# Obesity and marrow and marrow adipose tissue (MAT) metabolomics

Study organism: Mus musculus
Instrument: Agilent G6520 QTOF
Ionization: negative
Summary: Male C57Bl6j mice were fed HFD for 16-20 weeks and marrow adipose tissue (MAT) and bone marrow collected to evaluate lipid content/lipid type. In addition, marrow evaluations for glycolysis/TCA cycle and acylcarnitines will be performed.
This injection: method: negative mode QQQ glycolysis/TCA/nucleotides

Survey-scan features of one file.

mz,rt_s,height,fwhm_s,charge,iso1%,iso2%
195.034,1783,9.7e2,85,-,-,-
494.972,1783,9.4e2,56,-,-,-
458.224,1783,8.2e2,20,-,-,-
269.251,1783,7.9e2,13,-,-,-
444.867,1783,7.8e2,38,-,-,-
265.150,1784,1.6e3,168,-,-,-
485.270,1784,8.0e2,50,-,-,-
209.066,1785,1.3e3,117,-,-,-
338.899,1785,1.2e3,92,-,-,-
253.020,1786,1.3e3,18,-,-,-
136.937,1786,1.2e3,12,-,-,-
297.033,1786,9.0e2,14,-,-,-
289.094,1786,7.8e2,8,-,-,-
270.901,1787,1.1e3,8,-,-,-
365.035,1787,8.3e2,10,-,-,-
499.276,1787,7.9e2,43,-,-,-
673.349,1788,9.5e2,42,-,-,-
195.908,1788,8.3e2,20,-,-,-
502.269,1789,1.2e3,11,-,-,-
699.362,1789,7.8e2,23,-,-,-
313.910,1790,1.4e3,47,-,-,-
502.262,1790,1.1e3,33,-,-,-
474.846,1790,9.0e2,75,-,-,-
119.020,1791,1.6e3,26,-,-,-
471.262,1791,8.6e2,16,-,-,-
348.885,1791,7.8e2,27,-,-,-
419.218,1791,7.8e2,8,-,-,-
257.821,1792,1.5e3,97,-,-,-
297.155,1792,1.2e3,32,-,-,-
250.043,1792,8.9e2,17,-,-,-
331.103,1793,1.5e3,60,-,-,-
486.253,1793,1.3e3,18,-,-,-
297.029,1793,1.1e3,14,-,-,-
490.287,1793,1.0e3,12,-,-,-
263.060,1793,8.7e2,8,-,-,-
329.095,1794,1.5e3,45,-,-,-
293.181,1794,1.1e3,215,-,-,-
260.922,1794,9.6e2,43,-,-,-
530.312,1795,1.3e3,54,-,-,-
504.284,1795,9.2e2,11,-,-,-
318.068,1795,8.4e2,21,-,-,-
488.966,1796,8.4e2,54,-,-,-
440.876,1797,9.1e2,37,-,-,-
241.217,1797,9.1e2,10,-,-,-
330.086,1797,8.4e2,51,-,-,-
156.946,1797,8.0e2,81,-,-,-
472.250,1798,1.2e3,86,-,-,-
445.241,1798,1.0e3,26,-,-,-
389.119,1799,1.5e3,7,-,-,-
365.888,1799,1.3e3,9,-,-,-
480.974,1799,9.5e2,135,-,-,-
516.283,1799,8.7e2,52,-,-,-
209.066,1800,1.1e3,28,-,-,-
253.016,1801,1.3e3,6,-,-,-
276.934,1801,1.2e3,35,-,-,-
460.238,1801,8.8e2,7,-,-,-
505.278,1802,1.2e3,47,-,-,-
671.338,1802,1.0e3,79,-,-,-
297.152,1803,8.9e2,7,-,-,-
588.959,1803,8.0e2,154,-,-,-
531.297,1804,1.1e3,40,-,-,-
294.892,1804,1.1e3,87,-,-,-
346.096,1804,9.3e2,17,-,-,-
297.154,1804,9.0e2,65,-,-,-
433.298,1805,1.8e3,105,-,-,-
661.374,1805,8.5e2,18,-,-,-
171.139,1805,8.1e2,42,-,-,-
490.277,1806,8.4e2,12,-,-,-
281.250,1807,1.0e3,49,-,-,-
177.044,1808,9.8e2,10,-,-,-
474.252,1808,8.2e2,30,-,-,-
194.986,1808,8.0e2,27,-,-,-
257.927,1809,1.8e3,40,-,-,-
253.218,1809,9.2e2,15,-,-,-
390.129,1809,8.9e2,21,-,-,-
241.219,1811,9.3e2,24,-,-,-
193.055,1812,1.0e3,15,-,-,-
486.253,1813,1.4e3,23,-,-,-
462.266,1813,1.0e3,7,-,-,-
297.028,1813,8.2e2,9,-,-,-
515.284,1814,1.6e3,124,-,-,-
293.178,1814,8.8e2,8,-,-,-
346.094,1814,8.6e2,35,-,-,-
699.356,1814,8.2e2,36,-,-,-
442.873,1815,8.7e2,8,3,50,-
388.969,1815,8.1e2,6,-,-,-
445.235,1815,8.0e2,14,-,-,-
419.220,1815,7.9e2,13,-,-,-
291.102,1815,7.8e2,19,-,-,-
663.354,1815,7.8e2,11,-,-,-
199.806,1816,1.2e3,64,-,-,-
214.917,1816,7.7e2,22,-,-,-
253.018,1817,1.2e3,11,-,-,-
517.275,1817,9.6e2,9,-,-,-
543.289,1817,8.5e2,19,-,-,-
241.218,1818,9.3e2,51,-,-,-
352.860,1820,9.6e2,90,-,-,-
490.281,1820,9.0e2,19,-,-,-
394.979,1820,8.3e2,99,-,-,-
444.239,1821,1.3e3,16,-,-,-
276.935,1822,1.2e3,35,-,-,-
663.351,1822,1.0e3,90,-,-,-
504.283,1822,9.3e2,14,-,-,-
313.911,1823,1.1e3,9,-,-,-
673.343,1823,8.0e2,10,-,-,-
372.137,1823,7.9e2,25,-,-,-
276.053,1824,1.4e3,36,-,-,-
403.003,1824,1.2e3,14,-,-,-
502.260,1824,1.1e3,16,-,-,-
473.267,1824,9.9e2,32,-,-,-
446.238,1825,1.0e3,25,-,-,-
304.066,1825,9.9e2,15,-,-,-
309.108,1825,9.5e2,7,-,-,-
356.997,1826,1.4e3,117,-,-,-
474.248,1826,8.2e2,16,-,-,-
250.981,1827,1.6e3,35,-,-,-
177.042,1827,1.0e3,30,-,-,-
227.203,1829,1.1e3,77,-,-,-
329.095,1830,1.5e3,47,-,-,-
263.058,1831,9.6e2,40,-,-,-
341.032,1833,1.3e3,9,-,-,-
309.103,1833,1.0e3,33,-,-,-
275.105,1834,8.2e2,30,-,-,-
248.045,1836,1.8e3,80,-,-,-
356.997,1836,1.1e3,24,-,-,-
285.102,1836,1.1e3,66,-,-,-
442.870,1836,1.1e3,72,-,-,-
415.179,1836,8.7e2,45,-,-,-
661.376,1836,8.1e2,58,-,-,-
729.360,1836,8.0e2,22,-,-,-
250.042,1837,1.0e3,8,-,-,-
313.909,1838,1.5e3,12,-,-,-
275.108,1838,1.0e3,20,-,-,-
502.267,1838,9.4e2,6,-,-,-
517.281,1840,1.1e3,99,-,-,-
331.923,1840,1.0e3,52,-,-,-
445.240,1840,7.7e2,16,-,-,-
297.028,1841,9.4e2,9,-,-,-
517.284,1842,1.0e3,6,-,-,-
270.911,1842,9.7e2,7,-,-,-
490.277,1842,9.6e2,13,-,-,-
463.271,1843,1.4e3,60,-,-,-
530.317,1843,7.8e2,16,-,-,-
119.021,1844,1.4e3,70,-,-,-
309.105,1844,9.3e2,9,-,-,-
250.981,1845,1.5e3,23,-,-,-
263.056,1845,9.7e2,7,-,-,-
346.099,1845,7.9e2,8,-,-,-
318.066,1845,7.7e2,24,-,-,-
219.847,1846,9.1e2,23,-,-,-
257.928,1847,1.7e3,118,-,-,-
281.251,1847,1.1e3,62,-,-,-
486.257,1848,1.2e3,63,-,-,-
365.034,1848,8.5e2,34,-,-,-
440.878,1848,8.1e2,18,-,-,-
331.104,1849,1.2e3,33,-,-,-
348.881,1849,8.3e2,34,-,-,-
445.231,1850,9.0e2,12,-,-,-
338.972,1850,8.7e2,9,-,-,-
195.035,1851,1.1e3,36,-,-,-
263.060,1851,9.1e2,25,-,-,-
440.873,1851,8.2e2,6,-,-,-
530.304,1851,7.9e2,20,-,-,-
309.103,1852,8.5e2,11,-,-,-
504.288,1852,8.3e2,48,-,-,-
404.997,1853,8.6e2,34,-,-,-
304.068,1854,9.7e2,8,-,-,-
136.937,1854,9.4e2,11,-,-,-
275.108,1855,9.2e2,7,-,-,-
462.273,1856,1.0e3,20,-,-,-
372.141,1856,9.0e2,28,-,-,-
313.911,1858,1.3e3,36,-,-,-
260.921,1858,9.8e2,68,-,-,-
346.881,1859,1.2e3,94,-,-,-
440.874,1859,9.0e2,15,-,-,-
297.826,1859,8.4e2,27,-,-,-
389.120,1860,1.1e3,26,-,-,-
490.280,1861,7.8e2,12,-,-,-
253.019,1863,1.2e3,19,-,-,-
233.061,1864,9.4e2,9,-,-,-
462.276,1864,8.5e2,4,-,-,-
505.280,1865,9.1e2,32,-,-,-
341.035,1866,1.5e3,100,-,-,-
388.135,1866,1.4e3,87,-,-,-
458.228,1866,8.4e2,32,-,-,-
330.978,1867,1.6e3,14,-,-,-
265.149,1867,1.1e3,56,-,-,-
177.040,1867,1.0e3,14,-,-,-
446.239,1867,8.4e2,18,-,-,-
304.064,1868,1.1e3,13,-,-,-
501.267,1870,1.3e3,108,-,-,-
285.105,1870,9.2e2,14,-,-,-
332.916,1871,1.0e3,9,-,-,-
517.290,1871,8.8e2,8,-,-,-
275.109,1872,8.6e2,15,-,-,-
177.042,1872,8.6e2,21,-,-,-
191.022,1872,8.0e2,42,-,-,-
470.259,1873,1.4e3,142,-,-,-
347.093,1873,1.3e3,11,-,-,-
317.097,1873,9.2e2,20,-,-,-
304.068,1874,9.7e2,9,-,-,-
214.917,1874,7.8e2,4,-,-,-
623.322,1875,7.9e2,38,-,-,-
209.064,1876,9.7e2,7,-,-,-
415.181,1876,9.3e2,52,-,-,-
233.061,1876,8.9e2,9,-,-,-
288.069,1877,1.6e3,112,-,-,-
338.900,1877,1.1e3,35,-,-,-
253.021,1878,1.2e3,6,-,-,-
365.890,1878,1.2e3,11,-,-,-
297.031,1878,1.1e3,49,-,-,-
270.900,1878,9.3e2,7,-,-,-
326.027,1879,1.2e3,24,-,-,-
729.361,1879,7.9e2,75,-,-,-
209.067,1881,1.2e3,71,-,-,-
330.978,1882,1.5e3,14,-,-,-
270.941,1882,9.0e2,7,-,-,-
671.339,1882,8.8e2,39,-,-,-
502.260,1883,1.1e3,70,-,-,-
462.271,1883,9.0e2,17,-,-,-
276.052,1884,1.3e3,213,-,-,-
136.935,1884,1.3e3,120,-,-,-
635.360,1884,9.6e2,69,-,-,-
297.157,1884,8.1e2,12,-,-,-
331.103,1886,9.7e2,9,-,-,-
171.139,1886,8.8e2,19,-,-,-
329.098,1887,1.3e3,25,-,-,-
294.892,1887,9.6e2,59,-,-,-
421.232,1888,1.9e3,8,-,-,-
253.016,1888,1.3e3,15,-,-,-
338.902,1889,1.0e3,12,-,-,-
263.061,1889,8.7e2,20,-,-,-
440.877,1889,7.9e2,43,-,-,-
250.979,1890,1.3e3,16,-,-,-
275.109,1890,8.4e2,6,-,-,-
505.275,1891,8.9e2,11,-,-,-
331.098,1892,1.1e3,27,-,-,-
194.986,1892,7.8e2,10,-,-,-
191.021,1894,8.3e2,93,-,-,-
285.100,1895,8.0e2,42,-,-,-
293.179,1896,8.3e2,11,-,-,-
463.275,1896,8.3e2,8,-,-,-
253.021,1897,1.2e3,10,-,-,-
389.123,1897,1.0e3,24,-,-,-
531.296,1897,9.0e2,27,-,-,-
331.924,1897,7.9e2,26,-,-,-
212.931,1898,1.4e3,46,-,-,-
155.950,1898,8.1e2,12,-,-,-
195.035,1900,1.1e3,42,-,-,-
253.219,1900,7.8e2,70,-,-,-
486.255,1901,9.0e2,14,-,-,-
527.282,1901,8.1e2,29,-,-,-
250.983,1902,1.4e3,17,-,-,-
263.057,1902,8.7e2,16,-,-,-
365.034,1902,7.7e2,16,-,-,-
505.279,1903,8.3e2,18,-,-,-
347.091,1905,1.5e3,74,-,-,-
530.311,1905,8.7e2,54,-,-,-
304.066,1907,9.4e2,36,-,-,-
335.905,1908,1.4e3,68,-,-,-
241.219,1908,1.0e3,128,-,-,-
281.249,1908,8.9e2,9,-,-,-
309.105,1909,1.1e3,43,-,-,-
488.285,1909,1.1e3,11,-,-,-
293.181,1909,9.2e2,45,-,-,-
281.254,1911,8.4e2,5,-,-,-
367.889,1912,8.1e2,118,-,-,-
471.261,1912,7.9e2,6,-,-,-
389.128,1913,1.1e3,11,-,-,-
276.934,1913,1.0e3,86,-,-,-
304.065,1914,1.3e3,56,-,-,-
235.922,1914,7.8e2,6,-,-,-
486.258,1915,1.1e3,12,-,-,-
233.061,1915,1.1e3,10,-,-,-
265.151,1915,9.1e2,9,-,-,-
285.103,1915,8.8e2,10,-,-,-
177.042,1916,1.2e3,30,-,-,-
442.871,1916,1.0e3,96,-,-,-
255.823,1916,9.2e2,18,-,-,-
444.975,1917,9.5e2,10,-,-,-
317.096,1918,8.7e2,23,-,-,-
367.063,1918,7.9e2,21,-,-,-
119.021,1919,1.4e3,98,-,-,-
209.068,1919,1.2e3,18,-,-,-
622.327,1919,8.6e2,50,-,-,-
313.911,1920,1.3e3,103,-,-,-
331.102,1920,9.8e2,7,-,-,-
529.292,1921,1.1e3,132,-,-,-
171.139,1921,9.6e2,86,-,-,-
311.171,1922,1.7e3,133,-,-,-
265.149,1922,1.1e3,42,-,-,-
317.090,1923,1.1e3,10,-,-,-
263.059,1923,1.0e3,12,-,-,-
250.038,1923,9.4e2,13,-,-,-
253.016,1926,1.1e3,24,-,-,-
270.907,1926,1.1e3,7,-,-,-
281.250,1927,1.1e3,24,-,-,-
350.864,1927,8.0e2,22,-,-,-
486.255,1928,1.0e3,52,-,-,-
255.826,1929,1.0e3,17,-,-,-
195.036,1929,9.5e2,27,-,-,-
253.216,1929,8.6e2,7,-,-,-
155.948,1929,7.8e2,63,-,-,-
330.979,1930,1.7e3,9,-,-,-
270.902,1930,1.3e3,9,-,-,-
348.876,1930,8.1e2,11,-,-,-
212.932,1931,1.5e3,163,-,-,-
250.982,1931,1.3e3,21,-,-,-
293.894,1931,1.0e3,35,-,-,-
444.978,1932,9.3e2,32,-,-,-
111.003,1933,8.2e2,37,-,-,-
389.122,1934,1.1e3,81,-,-,-
177.042,1934,1.0e3,40,-,-,-
346.880,1935,9.5e2,103,-,-,-
294.891,1936,1.0e3,90,-,-,-
433.293,1937,1.1e3,18,-,-,-
329.928,1937,8.2e2,53,-,-,-
488.279,1938,1.1e3,41,-,-,-
502.258,1938,8.7e2,24,-,-,-
635.359,1939,9.3e2,67,-,-,-
281.251,1940,1.1e3,86,-,-,-
209.066,1940,1.1e3,75,-,-,-
463.266,1940,7.7e2,10,-,-,-
472.250,1941,8.9e2,21,-,-,-
444.244,1941,8.6e2,4,-,-,-
502.260,1943,9.7e2,77,-,-,-
260.921,1943,9.4e2,59,-,-,-
622.323,1943,8.5e2,7,-,-,-
263.061,1944,8.6e2,9,-,-,-
253.019,1945,1.3e3,36,-,-,-
433.298,1945,8.6e2,44,-,-,-
338.899,1946,1.3e3,96,-,-,-
195.034,1947,1.0e3,50,-,-,-
513.294,1947,7.8e2,48,-,-,-
293.180,1948,9.4e2,108,-,-,-
233.062,1948,8.6e2,7,-,-,-
330.976,1949,1.5e3,20,-,-,-
119.019,1949,1.5e3,7,-,-,-
331.098,1949,1.1e3,23,-,-,-
517.280,1949,8.8e2,38,-,-,-
444.246,1949,8.2e2,6,-,-,-
515.285,1951,9.3e2,60,-,-,-
270.901,1952,1.3e3,13,-,-,-
527.283,1952,8.0e2,16,-,-,-
288.069,1953,1.2e3,81,-,-,-
180.993,1954,1.3e3,10,-,-,-
275.107,1954,8.6e2,38,-,-,-
365.033,1954,7.8e2,77,-,-,-
227.203,1957,1.1e3,86,-,-,-
402.996,1957,9.3e2,6,-,-,-
394.978,1958,7.7e2,48,-,-,-
297.030,1959,1.1e3,78,-,-,-
285.101,1960,1.1e3,22,-,-,-
174.061,1960,8.3e2,40,-,-,-
250.981,1961,1.4e3,38,-,-,-
270.906,1965,1.1e3,8,-,-,-
177.040,1966,1.1e3,14,-,-,-
341.034,1967,1.2e3,27,-,-,-
352.861,1967,8.7e2,21,-,-,-
488.277,1968,1.1e3,13,-,-,-
309.104,1968,1.0e3,77,-,-,-
212.935,1970,1.1e3,9,-,-,-
233.062,1970,9.4e2,9,-,-,-
304.066,1970,8.7e2,21,-,-,-
622.325,1971,1.0e3,25,-,-,-
472.251,1971,8.7e2,49,-,-,-
257.821,1972,8.7e2,48,-,-,-
285.103,1974,1.0e3,17,-,-,-
263.058,1976,1.1e3,85,-,-,-
622.332,1976,1.0e3,9,-,-,-
501.265,1976,9.5e2,22,-,-,-
317.095,1976,7.9e2,18,-,-,-
331.101,1977,1.0e3,19,-,-,-
341.037,1979,1.2e3,7,-,-,-
235.925,1979,9.3e2,126,-,-,-
196.905,1979,8.5e2,41,-,-,-
250.977,1980,1.1e3,7,-,-,-
622.323,1980,9.7e2,8,-,-,-
347.095,1980,8.9e2,9,-,-,-
390.130,1980,7.9e2,73,-,-,-
440.873,1980,7.7e2,43,-,-,-
250.042,1981,1.1e3,33,-,-,-
444.247,1982,8.3e2,33,-,-,-
270.905,1983,1.1e3,16,-,-,-
402.998,1983,9.6e2,37,-,-,-
444.977,1984,9.8e2,43,-,-,-
335.905,1985,1.3e3,65,-,-,-
415.185,1985,7.7e2,14,-,-,-
257.928,1986,1.3e3,45,-,-,-
233.061,1986,9.5e2,7,-,-,-
330.977,1988,1.6e3,47,-,-,-
388.135,1988,1.0e3,47,-,-,-
193.055,1989,9.1e2,155,-,-,-
253.019,1992,1.3e3,27,-,-,-
270.938,1992,8.1e2,10,-,-,-
195.033,1992,7.7e2,13,-,-,-
275.107,1993,9.2e2,27,-,-,-
164.838,1995,1.1e3,36,-,-,-
330.980,1996,1.5e3,21,-,-,-
119.023,1996,1.1e3,14,-,-,-
